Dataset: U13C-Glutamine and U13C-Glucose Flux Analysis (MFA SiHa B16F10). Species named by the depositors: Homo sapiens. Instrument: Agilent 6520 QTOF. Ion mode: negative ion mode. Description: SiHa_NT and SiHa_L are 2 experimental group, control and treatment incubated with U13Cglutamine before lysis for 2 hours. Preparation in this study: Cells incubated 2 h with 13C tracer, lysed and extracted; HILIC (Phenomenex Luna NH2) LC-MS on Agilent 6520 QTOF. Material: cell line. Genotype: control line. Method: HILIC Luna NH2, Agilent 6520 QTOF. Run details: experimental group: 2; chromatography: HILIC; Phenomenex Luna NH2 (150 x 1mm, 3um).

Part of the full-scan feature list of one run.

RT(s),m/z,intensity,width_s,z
837,233.046,1.8e3,15,-
837,198.914,1.1e3,8,-
837,357.167,1.1e3,31,-
837,612.796,1.0e3,12,-
838,291.096,1.3e3,10,-
838,434.855,1.1e3,30,-
839,502.984,1.3e3,34,-
840,567.052,3.1e3,19,1
840,672.133,1.7e3,22,-
840,352.861,1.1e3,47,-
841,291.055,2.3e3,28,-
841,222.927,1.6e3,39,-
841,310.882,1.4e3,13,-
841,689.103,1.2e3,14,-
842,230.927,3.0e3,91,-
842,550.086,2.8e3,23,-
842,216.922,1.6e3,65,-
842,689.095,1.1e3,14,-
843,667.117,2.7e3,21,-
843,243.043,1.8e3,19,-
843,180.948,1.1e3,11,-
844,185.090,2.8e3,25,-
844,162.960,2.3e3,76,-
844,540.053,2.3e3,21,-
844,572.068,1.7e3,23,-
844,202.054,1.2e3,39,-
844,246.900,1.1e3,28,-
845,221.059,2.9e3,21,-
845,289.064,1.6e3,18,-
845,662.102,1.5e3,20,-
845,562.036,1.3e3,23,1
846,334.143,1.1e3,15,-
847,254.906,1.1e3,58,-
848,247.049,2.0e3,12,-
848,146.039,1.9e3,8,-
848,198.911,1.1e3,48,-
849,255.026,1.3e3,15,-
852,433.290,1.1e3,29,-
853,98.953,3.0e3,117,-
854,331.267,1.1e3,41,-
855,310.891,1.3e3,7,-
855,255.022,1.2e3,7,-
856,350.867,1.4e3,11,-
856,275.107,1.4e3,36,-
857,253.022,1.8e3,23,-
860,134.972,3.1e3,358,-
860,244.907,1.4e3,53,-
861,227.201,1.0e3,14,-
862,289.068,1.2e3,12,-
862,336.900,1.0e3,39,-
862,325.026,1.0e3,21,-
864,292.893,1.5e3,29,-
867,124.964,2.3e3,66,-
867,253.020,1.6e3,13,-
868,285.046,1.2e3,49,-
868,306.073,1.2e3,26,-
871,233.047,2.4e3,115,-
871,258.921,1.5e3,14,-
871,235.181,1.2e3,98,-
872,235.180,1.2e3,11,-
873,249.034,1.2e3,13,-
875,253.023,1.8e3,22,-
875,247.048,1.7e3,11,-
877,416.268,1.8e3,153,-
877,150.934,1.3e3,78,-
877,289.063,1.1e3,11,-
877,291.095,1.1e3,6,-
879,258.911,1.5e3,11,-
879,350.008,1.2e3,18,-
879,384.013,1.2e3,20,-
880,358.117,1.3e3,5,-
880,146.038,1.2e3,20,-
880,173.100,1.2e3,7,-
881,196.930,2.3e3,33,-
881,218.911,1.9e3,23,-
881,297.108,1.8e3,19,1
881,200.900,1.6e3,30,-
881,328.163,1.5e3,20,-
881,154.062,1.5e3,16,-
881,183.061,1.1e3,22,-
882,167.035,3.7e3,24,-
882,277.128,1.7e3,20,-
882,274.905,1.5e3,9,-
882,279.049,1.5e3,21,-
882,357.170,1.4e3,19,-
882,146.100,1.3e3,21,-
882,240.953,1.2e3,16,-
883,256.898,2.4e3,28,-
883,178.973,2.1e3,27,-
883,214.940,1.7e3,7,-
883,583.054,1.1e3,20,-
883,60.994,1.1e3,7,-
884,95.963,4.2e3,23,-
884,461.113,2.9e3,17,-
884,152.013,2.1e3,25,-
884,306.072,1.7e3,11,-
884,379.993,1.3e3,16,-
884,471.089,1.1e3,17,-
884,198.914,1.1e3,26,-
885,356.023,2.3e3,24,-
